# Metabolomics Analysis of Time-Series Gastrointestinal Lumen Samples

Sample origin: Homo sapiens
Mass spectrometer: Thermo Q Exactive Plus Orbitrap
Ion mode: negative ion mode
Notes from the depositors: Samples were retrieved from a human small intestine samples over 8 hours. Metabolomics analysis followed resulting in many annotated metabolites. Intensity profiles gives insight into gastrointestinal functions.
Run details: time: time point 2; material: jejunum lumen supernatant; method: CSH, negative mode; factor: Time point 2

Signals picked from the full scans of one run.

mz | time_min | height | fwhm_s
297.1518 | 5.25 | 8.4e4 | 4
213.0226 | 5.25 | 1.4e5 | 3
330.9988 | 5.25 | 9.4e4 | 8
242.9844 | 5.25 | 6.0e4 | 5
135.0342 | 5.26 | 2.5e5 | 6
292.8904 | 5.27 | 2.3e5 | 19
297.9965 | 5.28 | 1.6e5 | 15
157.0855 | 5.28 | 1.1e5 | 2
414.8855 | 5.28 | 1.0e5 | 5
156.9959 | 5.28 | 9.9e4 | 4
215.0805 | 5.29 | 9.6e4 | 2
418.9114 | 5.29 | 1.1e5 | 11
213.0222 | 5.30 | 1.4e5 | 4
155.9454 | 5.30 | 1.6e5 | 12
310.9010 | 5.31 | 1.8e5 | 21
240.9445 | 5.31 | 1.1e5 | 5
206.1616 | 5.31 | 5.6e4 | 4
373.0091 | 5.32 | 2.1e5 | 6
118.0282 | 5.32 | 1.6e5 | 3
287.9104 | 5.32 | 9.7e4 | 11
391.2729 | 5.32 | 7.1e4 | 4
135.0342 | 5.33 | 2.1e5 | 3
212.0481 | 5.33 | 1.3e5 | 3
115.9191 | 5.33 | 1.2e5 | 5
212.0411 | 5.33 | 1.1e5 | 5
336.9630 | 5.33 | 1.1e5 | 7
412.9165 | 5.34 | 5.6e4 | 12
291.0427 | 5.34 | 5.5e4 | 8
215.0810 | 5.36 | 1.0e5 | 5
196.0237 | 5.36 | 9.6e4 | 18
211.0660 | 5.36 | 6.3e4 | 5
486.8986 | 5.37 | 1.1e5 | 6
140.9845 | 5.37 | 9.7e4 | 4
242.9844 | 5.38 | 1.0e5 | 6
129.0905 | 5.38 | 5.4e4 | 18
211.2230 | 5.39 | 1.4e5 | 3
218.9624 | 5.39 | 5.8e4 | 6
142.0032 | 5.39 | 5.6e4 | 2
507.3737 | 5.39 | 1.8e5 | 8
316.9831 | 5.39 | 1.1e5 | 7
